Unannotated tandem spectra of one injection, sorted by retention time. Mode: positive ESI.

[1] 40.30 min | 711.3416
{702.3931 [16] / 693.7167 [19] / 692.5829 [68] / 676.7229 [13] / 669.1073 [24] / 666.1971 [100] / 652.4421 [18] / 647.4174 [23] / 639.4083 [13] / 637.4603 [35] / 633.8846 [14] / 629.4684 [13] / 626.2738 [24] / 623.1290 [21] / 613.6436 [33] / 612.6704 [16] / 591.6119 [22] / 570.7341 [16] / 569.0493 [15] / 529.6395 [31] / 508.6642 [11] / 443.1936 [21] / 435.3407 [14] / 383.1241 [13] / 364.3382 [25] / 347.1786 [12] / 312.1629 [18] / 227.2743 [20]}

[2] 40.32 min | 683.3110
{666.2912 [100] / 665.3817 [17] / 638.5206 [10] / 585.3331 [6] / 563.7289 [7] / 520.6784 [4] / 498.4467 [5]}

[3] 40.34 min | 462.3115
{445.2023 [16] / 444.3123 [46] / 256.2004 [100] / 254.2112 [42] / 236.2258 [5] / 220.0426 [38] / 207.0266 [16] / 179.0745 [6] / 125.0524 [5]}

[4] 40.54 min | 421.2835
{421.2875 [100] / 403.3059 [3] / 351.1930 [1] / 350.1887 [11] / 322.1470 [2] / 321.1996 [2] / 309.1294 [13] / 308.1496 [5] / 154.9956 [1]}

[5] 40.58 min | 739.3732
{722.1360 [12] / 721.5308 [21] / 720.5862 [39] / 694.4260 [19] / 657.4568 [5] / 641.5024 [13] / 598.5579 [14] / 597.5876 [32] / 589.4049 [5] / 566.4493 [6] / 558.8436 [6] / 460.4177 [5] / 455.3531 [6] / 441.7744 [5] / 376.3064 [15] / 375.2672 [100] / 364.2411 [15] / 313.2449 [4] / 285.3294 [4]}

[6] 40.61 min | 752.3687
{742.4886 [5] / 734.4128 [9] / 733.5555 [16] / 706.5813 [4] / 693.5647 [4] / 692.5828 [4] / 691.8768 [9] / 667.5562 [5] / 666.7489 [10] / 665.5619 [6] / 654.5428 [8] / 653.6279 [26] / 631.7448 [5] / 611.7026 [20] / 610.5883 [100] / 609.5366 [16] / 467.0970 [10] / 457.3876 [5] / 450.2762 [4] / 393.2816 [4] / 342.3233 [9] / 313.2015 [5] / 252.1500 [5] / 183.9779 [23]}

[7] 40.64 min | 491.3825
{491.3760 [100] / 474.3323 [6] / 473.4613 [44] / 446.3945 [61] / 445.3360 [11] / 443.3956 [4] / 433.3662 [3] / 431.2822 [11] / 428.4323 [3] / 407.4491 [3] / 403.3227 [5] / 210.2251 [6] / 149.0877 [2]}

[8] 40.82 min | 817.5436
{808.5260 [22] / 800.5464 [18] / 799.5837 [68] / 774.5083 [43] / 758.1753 [12] / 753.6963 [17] / 741.7843 [15] / 730.3254 [15] / 724.2910 [12] / 719.4628 [31] / 715.6218 [9] / 705.7118 [10] / 701.5847 [15] / 695.2993 [18] / 688.4352 [10] / 676.3899 [12] / 672.7058 [12] / 663.5636 [19] / 645.5658 [100] / 632.6054 [30] / 576.3538 [21] / 505.3060 [35] / 500.1368 [11] / 496.6952 [18] / 460.1566 [12] / 439.1911 [12] / 433.1949 [82] / 310.0823 [10]}

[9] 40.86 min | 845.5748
{845.5669 [100] / 828.2964 [7] / 827.5488 [29] / 802.6393 [19] / 786.3621 [67] / 782.5514 [15] / 744.5045 [6] / 722.6891 [6] / 704.6008 [6] / 688.1965 [20] / 662.6917 [12] / 632.4940 [38] / 631.4808 [7] / 578.9166 [6] / 576.4228 [32] / 564.4247 [77] / 508.4852 [7] / 507.3622 [38] / 506.1966 [31] / 505.4073 [13] / 497.2877 [6] / 461.3001 [8] / 460.3841 [19] / 459.3522 [17] / 408.2874 [8] / 346.1489 [11] / 219.1546 [23] / 217.1317 [6]}

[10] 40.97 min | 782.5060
{346.1751 [30] / 303.1692 [20] / 260.1637 [46] / 219.1736 [100] / 184.0728 [23]}

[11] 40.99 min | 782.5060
{764.5374 [6] / 641.5198 [11] / 564.3103 [100] / 346.0993 [35] / 303.1277 [7] / 260.0528 [33] / 219.1828 [6]}

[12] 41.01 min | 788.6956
{184.0727 [100] / 171.1486 [11] / 164.0073 [4]}

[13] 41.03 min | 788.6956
{771.8898 [5] / 770.5842 [74] / 745.5242 [9] / 744.4539 [5] / 730.7900 [5] / 712.7780 [6] / 700.4635 [6] / 665.6711 [9] / 647.6945 [21] / 603.8138 [7] / 592.6632 [5] / 521.1445 [8] / 481.4586 [6] / 449.4056 [6] / 435.4539 [100] / 431.4842 [4] / 399.3174 [8] / 183.9507 [16] / 171.1274 [4]}

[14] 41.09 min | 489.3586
{473.3600 [10] / 472.3820 [100] / 471.4048 [65] / 406.3404 [25] / 388.3132 [10] / 350.3628 [33] / 208.0529 [7] / 206.0867 [5]}

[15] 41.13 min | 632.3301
{614.7253 [100] / 588.3132 [5] / 576.3141 [70] / 573.4343 [22] / 570.5447 [13] / 545.2735 [6] / 539.5399 [9] / 520.0923 [20] / 482.6858 [16] / 464.2313 [4] / 463.2751 [12] / 440.7905 [15] / 425.1421 [13] / 410.1379 [12] / 348.2507 [17] / 346.2982 [7] / 311.2104 [15] / 306.8202 [8] / 273.0989 [8] / 199.1035 [12] / 163.1296 [15] / 135.0879 [13]}

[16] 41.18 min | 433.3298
{416.4749 [5] / 322.8900 [24] / 320.8778 [35] / 307.2581 [12] / 293.1947 [19] / 289.1006 [100] / 275.0749 [88] / 149.0106 [8] / 141.0634 [50] / 127.0578 [56] / 99.1167 [12]}

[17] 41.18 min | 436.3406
{433.8914 [5] / 365.6787 [5] / 352.0797 [5] / 264.8576 [6] / 261.7755 [4] / 236.2067 [5] / 215.2381 [4] / 212.9471 [8] / 210.9504 [10] / 208.8201 [4] / 203.1425 [5] / 172.1690 [47] / 172.1519 [20] / 171.1486 [36] / 167.8345 [4] / 165.9793 [4] / 163.0277 [4] / 155.1256 [14] / 154.1221 [32] / 149.0237 [16] / 117.9663 [4] / 104.9380 [5] / 98.9840 [100]}

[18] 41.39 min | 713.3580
{695.7251 [27] / 694.5093 [21] / 671.2924 [16] / 669.6191 [30] / 655.0880 [37] / 653.4266 [46] / 650.1113 [73] / 648.6516 [30] / 641.4101 [12] / 636.6727 [15] / 630.5930 [22] / 625.5082 [15] / 615.6660 [13] / 614.3131 [21] / 599.4733 [41] / 594.6583 [14] / 593.6392 [16] / 589.5142 [100] / 567.3439 [17] / 565.5112 [20] / 502.5532 [12] / 425.1573 [18] / 401.1423 [16] / 386.2287 [14] / 342.3262 [12] / 307.2173 [21] / 270.9810 [23] / 208.0745 [27]}

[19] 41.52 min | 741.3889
{723.6436 [11] / 722.7452 [21] / 705.5292 [5] / 704.4006 [5] / 696.9583 [6] / 683.4630 [9] / 682.5812 [15] / 681.6669 [100] / 680.7722 [10] / 678.5013 [9] / 677.7111 [14] / 656.5975 [5] / 653.3925 [6] / 643.5534 [9] / 642.6548 [7] / 641.5226 [4] / 621.9417 [5] / 617.6152 [5] / 600.9370 [9] / 599.6861 [25] / 578.6815 [5] / 556.6787 [4] / 477.2365 [4] / 459.3900 [6] / 457.4690 [7] / 399.4193 [4]}

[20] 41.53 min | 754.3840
{414.4299 [6] / 232.9028 [7] / 230.7736 [6] / 185.0761 [15] / 184.0728 [100] / 166.0725 [7] / 150.0703 [6]}

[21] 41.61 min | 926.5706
{839.4567 [100] / 666.5134 [7] / 511.2173 [18] / 509.2038 [26] / 283.0189 [5] / 142.9481 [4]}

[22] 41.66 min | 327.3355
{323.6642 [5] / 309.2157 [5] / 251.0471 [7] / 233.0347 [16] / 215.0707 [5] / 174.9917 [19] / 164.9213 [5] / 153.0690 [8] / 109.1006 [6] / 98.9840 [100]}

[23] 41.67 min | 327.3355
{309.2678 [30] / 299.1994 [5] / 281.2633 [22] / 269.1891 [8] / 268.2579 [5] / 267.0771 [16] / 250.9251 [100] / 245.2696 [9] / 197.1342 [10] / 174.9977 [8] / 137.1271 [5]}

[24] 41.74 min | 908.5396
{892.6462 [10] / 825.6127 [15] / 823.6089 [13] / 812.6949 [7] / 725.6780 [100] / 724.6721 [12] / 723.6365 [13] / 668.5290 [5] / 650.6575 [38] / 649.6694 [12]}

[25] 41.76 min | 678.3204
{661.6346 [7] / 660.6943 [7] / 659.7099 [6] / 622.2518 [10] / 608.2197 [12] / 594.1410 [15] / 580.3380 [18] / 566.2340 [21] / 552.2401 [20] / 538.1962 [27] / 524.2072 [23] / 510.1635 [25] / 496.2049 [8] / 482.2493 [8] / 339.9521 [100] / 322.3933 [4] / 321.3030 [46] / 303.3744 [19]}

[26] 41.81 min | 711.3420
{696.9204 [8] / 695.3092 [5] / 694.3843 [100] / 693.6503 [50] / 692.5883 [55] / 676.6359 [9] / 665.4860 [7] / 653.2365 [6] / 648.5520 [5] / 634.5695 [5] / 626.3709 [6] / 617.3728 [5] / 592.7756 [7] / 591.5884 [15] / 575.6591 [5] / 539.1705 [8] / 530.6471 [12] / 527.5270 [5] / 486.6965 [8] / 437.3894 [5] / 394.1013 [6] / 311.1768 [5] / 297.3050 [8] / 282.3400 [7] / 257.1157 [7] / 253.1851 [6] / 219.2474 [11] / 211.1984 [6]}

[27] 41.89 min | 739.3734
{721.5923 [100] / 720.4753 [46] / 706.0875 [7] / 694.4531 [78] / 693.3447 [15] / 680.5851 [75] / 679.0333 [10] / 675.8422 [27] / 662.6184 [8] / 657.7899 [12] / 641.5284 [9] / 598.9921 [13] / 597.5128 [31] / 587.5066 [14] / 547.3514 [8] / 504.4129 [7] / 489.5237 [15] / 483.1042 [12] / 478.4302 [7] / 465.5359 [10] / 459.3250 [9] / 440.0072 [9] / 430.4039 [11] / 427.2625 [9] / 407.4301 [9] / 375.4564 [47] / 341.3194 [17] / 297.1428 [21]}

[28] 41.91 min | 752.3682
{750.2349 [10] / 733.5143 [95] / 720.6095 [14] / 719.6064 [12] / 708.5237 [24] / 693.4442 [10] / 691.9222 [32] / 670.5669 [11] / 665.4302 [16] / 654.5349 [39] / 653.5308 [53] / 628.8536 [17] / 611.5879 [33] / 610.6410 [19] / 606.4989 [10] / 594.4910 [10] / 535.6839 [13] / 513.2109 [11] / 497.3605 [100] / 496.4301 [26] / 478.5692 [29] / 465.2720 [13] / 442.4223 [11] / 362.8685 [10] / 361.1851 [12] / 360.3230 [31] / 185.0297 [12] / 184.0464 [45]}

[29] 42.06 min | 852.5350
{834.5957 [24] / 793.5402 [5] / 765.4889 [20] / 754.6887 [6] / 747.6271 [5] / 667.5883 [100] / 666.9079 [17] / 634.3141 [4] / 183.9552 [31]}

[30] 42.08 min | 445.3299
{429.2549 [30] / 428.3316 [100] / 427.3593 [43] / 409.4960 [10] / 400.2493 [5] / 389.4246 [7] / 385.1182 [5] / 382.3473 [7] / 371.2598 [4] / 362.3197 [64] / 323.9783 [5] / 307.1445 [35] / 305.3113 [12] / 289.2923 [13] / 287.1912 [10] / 242.2592 [5] / 206.0146 [27] / 170.1433 [5] / 149.1104 [6] / 141.1803 [22] / 139.1526 [44]}

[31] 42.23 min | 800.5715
{782.5931 [100] / 757.4670 [9] / 741.5118 [6] / 659.6000 [14] / 184.0566 [24]}

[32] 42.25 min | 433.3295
{416.3570 [5] / 415.4231 [4] / 322.9410 [51] / 321.9236 [6] / 320.9308 [57] / 318.9829 [10] / 307.1290 [11] / 293.1157 [15] / 289.0656 [94] / 275.0640 [100] / 210.9673 [6] / 208.9573 [6] / 148.9300 [11] / 141.0400 [50] / 127.0211 [34]}

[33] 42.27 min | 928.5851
{623.5017 [29] / 305.0005 [4] / 287.9929 [14] / 286.9897 [100]}

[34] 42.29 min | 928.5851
{883.5337 [4] / 664.5067 [5] / 623.5230 [100] / 287.8832 [7] / 286.9376 [53]}

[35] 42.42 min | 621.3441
{566.4983 [4] / 565.2695 [36] / 509.3183 [5] / 415.1686 [100] / 337.2426 [11] / 295.1688 [6] / 241.1678 [5] / 238.9987 [13] / 229.0226 [6] / 225.0043 [15] / 161.0625 [5]}

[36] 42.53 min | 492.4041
{484.4603 [20] / 476.4548 [17] / 475.5156 [58] / 457.2907 [13] / 455.7445 [18] / 448.4025 [100] / 447.3106 [9] / 446.4538 [9] / 443.4480 [7] / 437.3424 [25] / 433.7260 [13] / 411.0793 [35] / 403.3668 [5] / 352.3456 [15] / 350.1528 [12] / 325.3561 [6] / 310.1534 [5] / 291.2175 [9] / 212.2130 [5] / 205.1937 [21] / 195.1762 [6] / 191.0903 [5] / 189.1728 [8] / 170.0369 [14] / 165.1909 [7]}

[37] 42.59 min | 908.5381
{724.2744 [4] / 723.5737 [100] / 648.5212 [17] / 647.5281 [13] / 646.5482 [12] / 283.0302 [4]}

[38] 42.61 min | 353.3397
{336.2868 [8] / 335.3148 [33] / 309.2610 [6] / 296.3358 [4] / 293.2583 [12] / 290.2012 [5] / 285.2773 [100] / 283.2530 [4] / 282.2439 [4] / 195.2505 [6] / 139.1565 [4]}

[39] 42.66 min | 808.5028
{623.5016 [12] / 590.3190 [6] / 313.2724 [6] / 184.0729 [100]}

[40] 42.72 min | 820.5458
{802.6342 [9] / 761.5580 [12] / 496.3696 [9] / 478.4085 [5] / 183.9859 [100]}

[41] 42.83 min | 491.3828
{481.9672 [17] / 474.3935 [63] / 473.4771 [100] / 471.2907 [8] / 446.4378 [71] / 435.3351 [9] / 415.1761 [6] / 407.1693 [13] / 403.2910 [6] / 399.2172 [4] / 393.4102 [5] / 353.1993 [4] / 350.4301 [13] / 329.2876 [8] / 309.3103 [10] / 308.3211 [19] / 289.3381 [5] / 235.0443 [9] / 209.1310 [5] / 133.0362 [9]}

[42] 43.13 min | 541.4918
{541.4979 [76] / 524.7319 [100] / 524.1118 [68] / 523.3762 [41] / 509.4138 [14] / 508.2635 [18] / 506.2234 [19] / 505.3822 [15] / 497.2841 [23] / 496.3322 [55] / 485.2195 [35] / 481.4530 [21] / 478.1431 [34] / 458.7593 [13] / 453.1846 [10] / 409.3042 [15] / 407.3008 [11] / 387.3536 [11] / 369.3673 [12] / 351.1269 [19] / 337.1724 [13] / 328.3068 [24] / 281.2163 [9] / 213.0230 [10] / 201.2194 [17] / 184.0460 [11] / 161.1622 [18] / 117.0832 [11]}

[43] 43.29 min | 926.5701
{920.7495 [4] / 909.7616 [12] / 908.6479 [12] / 894.5894 [6] / 883.1709 [5] / 840.4563 [14] / 839.6000 [100] / 838.4595 [6] / 828.7810 [9] / 684.6365 [7] / 666.5702 [29] / 665.5200 [18] / 627.2599 [4] / 607.5508 [4] / 595.1706 [5]}

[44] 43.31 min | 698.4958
{681.7645 [34] / 654.3613 [78] / 643.6990 [16] / 600.6356 [30] / 579.5264 [16] / 534.3459 [45] / 481.5079 [42] / 458.1105 [19] / 452.1883 [20] / 389.4420 [73] / 387.3633 [20] / 385.2063 [22] / 383.2985 [15] / 371.3455 [100] / 367.2152 [27] / 331.3930 [16] / 315.2899 [43] / 307.1861 [19] / 297.2990 [16] / 293.2838 [16] / 287.2853 [25] / 263.2313 [18] / 260.1934 [18] / 211.1200 [37] / 197.0342 [23] / 195.0420 [34] / 183.1805 [37] / 147.1287 [38]}

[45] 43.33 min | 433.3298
{416.2890 [61] / 350.2413 [57] / 292.2997 [9] / 210.9497 [22] / 208.9527 [17] / 208.0696 [35] / 170.0960 [12] / 149.0230 [12] / 98.9841 [100]}

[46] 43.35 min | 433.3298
{417.3994 [6] / 416.4057 [81] / 415.3590 [7] / 350.2643 [35] / 322.8983 [69] / 320.8891 [100] / 318.9431 [8] / 289.2083 [11] / 275.2271 [17] / 210.8779 [10] / 208.9848 [8] / 208.0781 [14] / 148.9527 [12] / 141.1281 [11]}

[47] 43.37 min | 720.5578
{701.6401 [12] / 691.8741 [58] / 678.3584 [58] / 665.4546 [100] / 659.8699 [17] / 641.6779 [35] / 633.5226 [30] / 623.3563 [25] / 580.4590 [70] / 573.7924 [38] / 515.2418 [22] / 381.3412 [26] / 340.0029 [50]}

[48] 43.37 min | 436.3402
{419.3979 [4] / 386.6812 [5] / 330.4026 [5] / 317.7711 [4] / 251.0462 [11] / 212.9452 [13] / 210.9490 [11] / 172.1524 [27] / 171.1487 [52] / 155.1255 [26] / 154.1222 [49] / 149.0228 [18] / 124.0594 [4] / 114.8929 [5] / 105.1059 [4] / 102.9137 [4] / 100.9890 [6] / 100.9448 [4] / 98.9840 [100]}

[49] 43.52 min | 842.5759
{824.7156 [82] / 806.3665 [13] / 780.4755 [18] / 775.6855 [13] / 648.3945 [5] / 622.5840 [100] / 538.5399 [16] / 537.2865 [21] / 518.5426 [11] / 513.2660 [13] / 510.3820 [16] / 402.2616 [9] / 184.0955 [6]}

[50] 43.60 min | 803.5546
{786.5472 [98] / 785.7092 [58] / 784.4500 [8] / 768.8914 [6] / 760.8527 [6] / 742.7114 [14] / 741.9091 [6] / 730.5531 [38] / 727.4065 [6] / 718.5792 [5] / 716.9001 [7] / 681.4558 [9] / 680.5587 [6] / 674.4418 [7] / 662.6552 [8] / 649.4772 [14] / 618.6815 [7] / 591.0209 [7] / 561.7891 [10] / 555.4600 [7] / 537.3589 [10] / 534.4589 [5] / 221.0702 [12] / 220.1369 [92] / 219.1022 [100] / 185.0471 [5] / 184.0376 [31]}

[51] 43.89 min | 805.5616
{788.8555 [27] / 787.7795 [100] / 774.2340 [8] / 769.6597 [9] / 763.4182 [6] / 747.7350 [16] / 746.6720 [14] / 734.5375 [5] / 708.0060 [6] / 702.3021 [10] / 676.5568 [8] / 665.3041 [8] / 661.8225 [16] / 615.5050 [9] / 588.3364 [46] / 566.7539 [11] / 539.3375 [8] / 536.4896 [12] / 526.6210 [17] / 486.2843 [11] / 449.2998 [5] / 415.3068 [6] / 404.1528 [8] / 370.2323 [29] / 366.1926 [7] / 340.1918 [6] / 219.1551 [5] / 184.0546 [38]}

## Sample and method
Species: Mus musculus
Acquired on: LTQ Orbitrap Velos
Preparation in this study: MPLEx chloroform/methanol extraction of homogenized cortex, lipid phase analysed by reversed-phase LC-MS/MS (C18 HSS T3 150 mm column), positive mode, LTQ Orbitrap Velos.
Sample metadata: time: 2 days; method: LC-MS/MS lipidomics, positive mode, C18 150 mm; extract: MPLEx chloroform/methanol, lipid phase; material: brain cortex; treatment: wild-type West Nile virus; strain: C57BL/6J
Title: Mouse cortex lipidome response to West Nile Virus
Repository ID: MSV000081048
